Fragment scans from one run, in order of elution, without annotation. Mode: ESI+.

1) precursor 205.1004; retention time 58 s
188.071 <100> / 189.072 <11> / 146.056 <8> / 158.000 <5> / 159.087 <3> / 118.062 <3> / 170.058 <3> / 144.080 <3>
115.054 <3>

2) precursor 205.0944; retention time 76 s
188.070 <100> / 205.098 <50> / 189.072 <39> / 159.089 <15> / 146.058 <11> / 144.088 <8> / 167.892 <8> / 181.949 <7>
118.068 <7> / 165.119 <6> / 187.089 <6> / 130.063 <5> / 170.056 <5> / 143.073 <3>

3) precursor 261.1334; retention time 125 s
261.130 <100> / 209.154 <10> / 196.903 <8> / 245.140 <7> / 217.144 <7> / 200.174 <5>

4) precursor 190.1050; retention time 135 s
144.100 <100> / 190.107 <52> / 172.096 <34> / 139.983 <17> / 97.063 <16> / 137.053 <12>

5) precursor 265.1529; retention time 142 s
265.150 <100> / 166.084 <22> / 121.087 <16> / 120.081 <13> / 169.189 <11> / 187.000 <10> / 263.239 <9> / 231.000 <9>
243.048 <8> / 95.088 <8>

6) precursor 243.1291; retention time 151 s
243.133 <100> / 197.128 <48> / 123.085 <16> / 167.068 <15> / 214.105 <14> / 220.983 <14> / 84.042 <13> / 132.106 <12>
86.093 <10> / 198.133 <10> / 199.150 <7> / 172.949 <5> / 196.124 <4>

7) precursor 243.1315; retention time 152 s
243.134 <100> / 197.130 <70> / 132.101 <48> / 86.094 <9> / 133.104 <8> / 191.135 <8> / 209.117 <7> / 157.000 <7>
198.132 <7> / 225.112 <6> / 139.073 <5> / 208.144 <5> / 199.176 <3>

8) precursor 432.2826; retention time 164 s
415.255 <100> / 416.260 <37> / 133.086 <28> / 177.109 <10> / 261.127 <8> / 410.006 <8> / 284.198 <7> / 156.888 <7>
279.007 <7> / 135.118 <6> / 265.158 <6> / 334.078 <5> / 223.132 <5> / 303.072 <5> / 89.058 <5> / 179.015 <5>
290.056 <5> / 371.228 <4> / 388.264 <4> / 135.094 <4> / 417.261 <4> / 417.294 <4>

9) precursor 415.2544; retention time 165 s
133.084 <100> / 194.051 <30> / 367.024 <29> / 242.098 <29> / 99.041 <28> / 221.134 <21> / 196.137 <20> / 328.198 <20>
283.166 <19> / 327.200 <19> / 399.084 <16> / 374.090 <15> / 355.171 <13> / 371.215 <12> / 299.786 <9> / 355.353 <5>

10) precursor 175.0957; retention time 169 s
175.094 <100> / 157.086 <11> / 161.144 <4>

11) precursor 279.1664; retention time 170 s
86.094 <100> / 166.081 <100> / 109.027 <67> / 261.137 <48> / 210.927 <46> / 155.089 <43> / 231.987 <42> / 261.247 <42>
261.060 <37> / 198.053 <33> / 268.898 <22>

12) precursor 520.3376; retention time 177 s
520.335 <100> / 503.303 <71> / 327.196 <32> / 250.909 <23> / 177.117 <21> / 263.046 <21> / 189.096 <19> / 504.312 <19>
95.009 <19> / 232.920 <18> / 424.977 <16> / 497.990 <16> / 175.098 <16> / 505.316 <14> / 291.114 <13> / 459.268 <13>
136.075 <10> / 310.949 <10> / 309.160 <10> / 339.228 <10> / 433.953 <9> / 284.183 <9>

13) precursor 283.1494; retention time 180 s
123.042 <100> / 181.052 <73> / 111.039 <49> / 249.157 <44> / 139.036 <43> / 267.155 <41> / 185.050 <39> / 99.984 <36>
265.149 <35> / 155.066 <34> / 281.142 <31> / 167.108 <30> / 95.083 <28> / 127.081 <27> / 265.062 <27> / 239.022 <26>
225.039 <22> / 200.004 <21> / 281.165 <19> / 247.142 <17> / 124.951 <16> / 226.994 <9>

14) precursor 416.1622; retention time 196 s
416.165 <100> / 247.121 <40> / 235.094 <32> / 207.087 <20> / 263.078 <18> / 248.125 <17> / 178.068 <16> / 285.072 <15>
316.657 <14> / 280.186 <14> / 167.067 <13> / 131.094 <13> / 244.040 <12> / 307.091 <11> / 295.093 <11> / 243.053 <10>
245.060 <10> / 284.205 <10> / 205.093 <10> / 215.933 <10> / 219.093 <10> / 126.051 <10>

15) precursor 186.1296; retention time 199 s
186.132 <100> / 163.117 <74> / 164.119 <49> / 167.107 <40> / 162.909 <24> / 112.113 <23> / 182.129 <22> / 146.959 <20>
181.127 <18> / 181.955 <14> / 163.213 <12>

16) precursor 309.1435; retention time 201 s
291.135 <100> / 307.194 <64> / 291.161 <62> / 303.082 <35> / 196.090 <31> / 233.073 <29> / 285.124 <28> / 133.084 <25>
181.080 <25> / 158.969 <21> / 237.028 <21> / 247.145 <18> / 293.143 <18> / 206.131 <16> / 157.072 <9> / 249.078 <9>
260.112 <7>

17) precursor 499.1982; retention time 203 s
499.193 <100> / 196.108 <23> / 497.160 <20> / 322.902 <16> / 199.056 <14> / 249.149 <14> / 299.106 <14> / 435.129 <13>
381.144 <13> / 380.214 <12> / 451.232 <11> / 283.128 <10> / 307.211 <10> / 379.169 <10> / 241.260 <10> / 415.137 <9>
497.269 <7> / 257.106 <6> / 299.148 <6> / 277.076 <5>

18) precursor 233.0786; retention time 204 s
233.079 <100> / 190.844 <7>

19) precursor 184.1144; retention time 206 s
161.098 <100> / 163.116 <76> / 184.118 <72> / 154.059 <24> / 179.112 <24> / 157.098 <23> / 156.140 <23> / 95.019 <21>
137.092 <19> / 97.972 <19> / 166.957 <18> / 156.067 <17> / 179.955 <15> / 143.091 <15> / 99.046 <14> / 165.057 <8>

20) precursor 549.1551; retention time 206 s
549.152 <100> / 339.111 <10> / 146.019 <10> / 99.046 <8> / 505.993 <8> / 320.137 <8> / 479.252 <8> / 393.201 <8>
136.114 <8> / 239.148 <8> / 183.063 <7> / 305.144 <7> / 95.010 <7> / 252.082 <7> / 341.942 <7> / 151.980 <7>
462.127 <7> / 268.149 <6> / 458.959 <6> / 483.117 <6> / 481.244 <6> / 161.000 <6>

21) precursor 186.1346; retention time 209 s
163.112 <100> / 180.117 <26> / 114.970 <18> / 163.940 <14> / 169.089 <14> / 147.082 <11> / 141.125 <11> / 182.128 <10>
89.042 <9> / 154.980 <9> / 181.132 <8> / 79.023 <4>

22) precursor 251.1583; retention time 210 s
251.160 <100> / 109.064 <15> / 215.099 <12> / 176.108 <12> / 249.156 <12> / 233.115 <11> / 234.181 <10>

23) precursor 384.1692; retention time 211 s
384.174 <100> / 253.078 <50> / 221.106 <19> / 279.094 <16> / 254.085 <14> / 222.117 <12> / 247.121 <8> / 382.178 <6>
205.130 <5> / 249.157 <5> / 365.157 <4> / 280.068 <4> / 237.070 <4> / 371.031 <3> / 192.959 <3> / 305.006 <3>
181.014 <3> / 335.270 <3> / 325.258 <3> / 230.925 <3> / 211.038 <3> / 358.158 <3>

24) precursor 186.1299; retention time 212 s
163.114 <100> / 186.131 <79> / 145.100 <21> / 145.114 <13> / 170.122 <13> / 124.089 <12> / 164.115 <9> / 153.955 <9>
181.124 <9> / 142.096 <8> / 181.013 <8> / 127.090 <7>

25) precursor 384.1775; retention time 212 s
384.176 <100> / 253.079 <84> / 279.095 <45> / 221.105 <35> / 219.085 <21> / 210.035 <11> / 331.226 <10> / 371.960 <9>
210.099 <9> / 348.214 <9> / 364.263 <9> / 161.110 <9> / 254.085 <9> / 267.105 <8> / 293.199 <8> / 338.141 <8>
322.119 <7> / 239.076 <7> / 281.097 <6> / 367.211 <6> / 277.047 <4> / 253.134 <4>

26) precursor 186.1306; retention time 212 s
163.114 <100> / 186.132 <72> / 181.124 <27> / 145.106 <11> / 179.110 <8> / 127.095 <7> / 164.946 <7> / 107.056 <7>
128.947 <7> / 163.938 <6> / 181.947 <6> / 164.107 <5>

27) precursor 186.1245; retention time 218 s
163.113 <100> / 181.123 <48> / 145.106 <25> / 164.117 <19> / 131.004 <12> / 121.070 <11> / 102.969 <11> / 99.063 <11>
140.080 <10> / 125.078 <10> / 181.950 <10> / 99.046 <9> / 147.180 <9> / 163.936 <8> / 127.088 <6>

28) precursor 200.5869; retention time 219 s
196.077 <100> / 184.072 <55> / 95.049 <54> / 175.969 <46> / 181.989 <44> / 198.037 <43> / 170.072 <42> / 177.011 <31>
151.049 <20>

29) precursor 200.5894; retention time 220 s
196.081 <100> / 178.061 <58> / 170.078 <56> / 197.091 <38> / 113.102 <34> / 152.037 <32> / 181.051 <30> / 183.033 <29>
198.040 <29> / 199.035 <22> / 177.060 <17>

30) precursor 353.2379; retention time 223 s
353.242 <100> / 351.213 <24> / 158.073 <9> / 351.185 <8> / 151.087 <7> / 182.159 <7> / 279.226 <6> / 165.005 <6>
313.119 <6> / 295.076 <5> / 253.163 <5> / 251.062 <5> / 337.162 <5> / 151.068 <4> / 319.176 <4> / 253.290 <3>
192.114 <1>

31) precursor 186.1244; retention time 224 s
163.114 <100> / 181.122 <27> / 164.116 <15> / 145.102 <12> / 146.102 <11> / 162.107 <9> / 167.107 <8> / 181.019 <6>
180.111 <6> / 89.048 <5> / 183.124 <5> / 135.078 <5> / 111.045 <4> / 170.123 <4>

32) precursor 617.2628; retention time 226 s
617.254 <100> / 615.241 <14> / 199.057 <12> / 455.980 <12> / 247.160 <11> / 480.230 <10> / 279.170 <10> / 469.485 <10>
323.043 <9> / 152.080 <9> / 127.071 <9> / 102.055 <8> / 444.148 <8> / 218.083 <8> / 337.063 <7> / 238.138 <7>
345.120 <6> / 614.341 <6> / 325.082 <6> / 417.902 <5> / 561.260 <5> / 495.912 <5>

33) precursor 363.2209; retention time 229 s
363.216 <100> / 121.065 <12> / 269.191 <12> / 279.170 <8> / 243.176 <7> / 157.103 <7> / 309.182 <7> / 317.209 <6>
109.062 <6> / 281.159 <5> / 113.058 <5> / 190.045 <5> / 155.102 <5> / 267.170 <5> / 209.134 <5> / 109.101 <4>
191.110 <4> / 361.168 <4> / 240.151 <4> / 346.211 <4> / 155.085 <4> / 227.157 <4>

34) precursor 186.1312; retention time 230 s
163.114 <100> / 186.132 <84> / 181.126 <15> / 127.094 <14> / 93.067 <9> / 164.114 <9> / 79.027 <7> / 180.013 <7>
177.020 <7> / 83.086 <6> / 145.103 <6> / 182.126 <6> / 115.093 <4> / 175.059 <3>

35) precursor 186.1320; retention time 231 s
163.115 <100> / 186.129 <74> / 181.128 <59> / 127.092 <14> / 164.113 <11> / 121.069 <11> / 94.036 <10> / 145.101 <8>
182.125 <8> / 125.031 <7> / 135.076 <5> / 128.097 <5>

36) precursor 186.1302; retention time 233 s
163.114 <100> / 186.130 <51> / 181.127 <41> / 164.117 <20> / 182.127 <9> / 183.123 <7> / 125.032 <7> / 170.064 <6>
167.104 <6> / 86.097 <6> / 141.088 <6> / 163.141 <5> / 145.103 <5> / 127.053 <5> / 181.954 <4> / 127.090 <4>

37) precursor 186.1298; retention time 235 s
186.131 <100> / 163.114 <83> / 127.093 <21> / 181.124 <19> / 182.126 <9> / 164.113 <8> / 145.104 <7> / 93.032 <6>
97.984 <6> / 162.902 <6> / 129.067 <5> / 146.107 <5> / 167.101 <4> / 135.082 <4> / 115.055 <3>

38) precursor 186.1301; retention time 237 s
163.113 <100> / 186.128 <92> / 181.121 <39> / 127.095 <12> / 145.103 <10> / 163.089 <7> / 93.040 <7> / 121.072 <7>
164.116 <7> / 182.127 <6> / 146.113 <5> / 159.077 <5> / 79.014 <5> / 99.054 <5> / 95.013 <4> / 177.011 <4>

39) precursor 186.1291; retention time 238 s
186.131 <100> / 163.114 <87> / 181.121 <29> / 145.106 <12> / 127.094 <11> / 95.050 <7> / 164.118 <7> / 182.133 <6>
181.956 <6> / 167.055 <5> / 108.048 <5> / 180.013 <5> / 176.042 <5> / 163.940 <4> / 165.102 <3> / 79.018 <3>
177.132 <3>

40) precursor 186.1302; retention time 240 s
163.115 <100> / 186.130 <63> / 181.124 <44> / 164.116 <16> / 145.106 <12> / 117.069 <7> / 182.126 <7> / 121.063 <5>
107.052 <4> / 161.091 <4> / 181.955 <4> / 93.066 <4> / 127.091 <3>

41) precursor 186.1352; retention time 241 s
163.115 <100> / 181.128 <36> / 145.106 <13> / 107.053 <12> / 127.093 <12> / 75.029 <8> / 146.104 <6> / 128.101 <6>
164.115 <5> / 144.002 <5> / 179.975 <4> / 161.101 <4> / 169.082 <4> / 117.069 <3> / 163.012 <3> / 115.057 <3>
99.061 <3>

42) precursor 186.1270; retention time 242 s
163.114 <100> / 186.129 <100> / 181.125 <34> / 145.102 <15> / 164.116 <9> / 180.121 <6> / 153.089 <5> / 79.018 <5>
127.100 <5> / 164.911 <4> / 165.113 <4> / 181.952 <3> / 123.117 <3>

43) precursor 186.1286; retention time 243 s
163.114 <100> / 186.131 <84> / 181.123 <27> / 145.104 <16> / 164.116 <13> / 127.094 <12> / 177.018 <5> / 99.061 <5>
167.144 <5> / 93.039 <4> / 133.105 <4> / 161.022 <4> / 121.075 <4> / 134.010 <4> / 135.083 <4> / 146.108 <4>
89.039 <3>

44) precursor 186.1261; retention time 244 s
186.130 <100> / 163.115 <68> / 181.122 <20> / 145.104 <9> / 163.086 <7> / 93.036 <7> / 177.027 <4> / 182.128 <4>
167.148 <4> / 99.063 <3> / 89.043 <3> / 95.017 <3> / 121.071 <3> / 165.109 <3> / 127.094 <3>

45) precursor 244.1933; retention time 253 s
226.181 <100> / 227.184 <18> / 244.196 <15> / 198.183 <15> / 85.061 <10> / 226.215 <10> / 228.953 <9> / 210.157 <9>
139.111 <9> / 208.169 <9> / 125.095 <9> / 207.168 <8> / 180.174 <8> / 173.129 <6> / 228.868 <6>

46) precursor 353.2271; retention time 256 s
353.226 <100> / 351.187 <13> / 252.184 <7> / 337.135 <7> / 317.210 <6> / 216.976 <6> / 351.218 <6> / 351.277 <6>
270.941 <5> / 256.977 <5> / 335.146 <5> / 280.221 <4> / 326.908 <3> / 251.109 <3> / 308.897 <3>

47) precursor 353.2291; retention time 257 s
353.228 <100> / 295.157 <15> / 237.112 <13> / 93.070 <12> / 181.119 <12> / 273.177 <12> / 254.040 <9> / 213.164 <8>
268.101 <8> / 351.222 <5>

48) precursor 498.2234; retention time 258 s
457.201 <100> / 475.210 <42> / 476.212 <36> / 458.208 <21> / 213.120 <10> / 322.141 <8> / 279.128 <8> / 179.067 <7>
304.176 <7> / 260.062 <6> / 195.071 <6> / 332.227 <6> / 498.219 <6> / 178.121 <5> / 191.108 <5> / 480.217 <5>
435.201 <5> / 468.698 <5> / 495.330 <5> / 177.109 <5> / 443.302 <5> / 223.112 <5>

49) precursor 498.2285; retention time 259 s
457.197 <100> / 475.209 <50> / 458.201 <45> / 476.214 <17> / 194.118 <10> / 466.276 <9> / 235.136 <9> / 276.159 <9>
139.049 <8> / 217.090 <8> / 293.178 <7> / 381.178 <7> / 277.093 <6> / 167.105 <6> / 416.211 <6> / 251.134 <6>
415.221 <6> / 311.169 <5> / 419.148 <5> / 283.168 <4> / 397.149 <4> / 256.171 <4>

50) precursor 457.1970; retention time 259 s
241.138 <100> / 457.194 <65> / 125.027 <34> / 241.165 <30> / 363.218 <28> / 161.096 <24> / 170.803 <21> / 455.246 <21>
161.059 <21> / 304.142 <21> / 398.157 <21> / 291.185 <18> / 198.127 <17> / 233.149 <17> / 252.202 <16> / 287.058 <15>
385.196 <14> / 293.087 <7> / 357.141 <5>

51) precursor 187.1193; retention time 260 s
187.119 <100> / 163.118 <27> / 164.118 <21> / 168.081 <15> / 181.949 <14> / 101.007 <5>

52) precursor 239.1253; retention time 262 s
239.129 <100> / 210.958 <16> / 179.147 <15> / 198.904 <15> / 179.105 <14> / 97.993 <14> / 163.068 <9>

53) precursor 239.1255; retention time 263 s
239.123 <100> / 159.112 <16> / 203.073 <15> / 151.109 <13> / 141.992 <11> / 139.074 <10> / 158.960 <6>

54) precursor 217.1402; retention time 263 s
217.144 <100> / 141.126 <22> / 183.172 <22> / 177.164 <10> / 150.880 <9>

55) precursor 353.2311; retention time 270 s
353.229 <100> / 351.214 <51> / 234.067 <16> / 100.112 <13> / 215.148 <10> / 247.042 <10> / 252.075 <10> / 311.173 <10>
115.074 <10> / 282.155 <9> / 323.009 <9> / 111.041 <9> / 228.126 <9> / 311.974 <8> / 331.300 <8> / 270.129 <8>
236.902 <8> / 293.179 <6> / 279.153 <6> / 241.190 <5> / 247.130 <5>

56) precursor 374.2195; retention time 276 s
228.157 <100> / 342.193 <13> / 229.164 <12> / 210.114 <8> / 285.114 <7> / 329.109 <7> / 230.177 <5> / 223.025 <5>
172.094 <5> / 296.167 <5> / 155.137 <5> / 214.153 <5> / 216.111 <5> / 357.194 <5> / 269.074 <4> / 221.044 <4>
173.100 <4> / 255.243 <4> / 237.104 <4> / 235.100 <3> / 196.134 <3>

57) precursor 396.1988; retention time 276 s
228.160 <100> / 396.198 <89> / 229.164 <16> / 377.271 <8> / 250.151 <4> / 377.225 <4> / 124.033 <3> / 151.109 <3>

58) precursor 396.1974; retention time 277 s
228.159 <100> / 396.200 <97> / 229.163 <15>

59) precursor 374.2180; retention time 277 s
228.159 <100> / 229.162 <19> / 214.147 <18> / 374.218 <6> / 173.085 <5> / 196.133 <5> / 129.052 <4> / 230.161 <4>

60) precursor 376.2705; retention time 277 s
228.159 <100> / 214.143 <50> / 229.164 <30> / 100.111 <30> / 376.273 <27> / 215.146 <10> / 342.201 <9> / 186.146 <8>
187.157 <8> / 259.181 <7> / 230.157 <6> / 246.163 <6> / 184.074 <6> / 337.133 <6> / 209.147 <5> / 255.026 <5>
258.166 <5> / 374.211 <5> / 143.079 <5> / 196.128 <4> / 319.953 <4> / 271.021 <4>

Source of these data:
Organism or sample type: Homo sapiens
Mass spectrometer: maXis
Study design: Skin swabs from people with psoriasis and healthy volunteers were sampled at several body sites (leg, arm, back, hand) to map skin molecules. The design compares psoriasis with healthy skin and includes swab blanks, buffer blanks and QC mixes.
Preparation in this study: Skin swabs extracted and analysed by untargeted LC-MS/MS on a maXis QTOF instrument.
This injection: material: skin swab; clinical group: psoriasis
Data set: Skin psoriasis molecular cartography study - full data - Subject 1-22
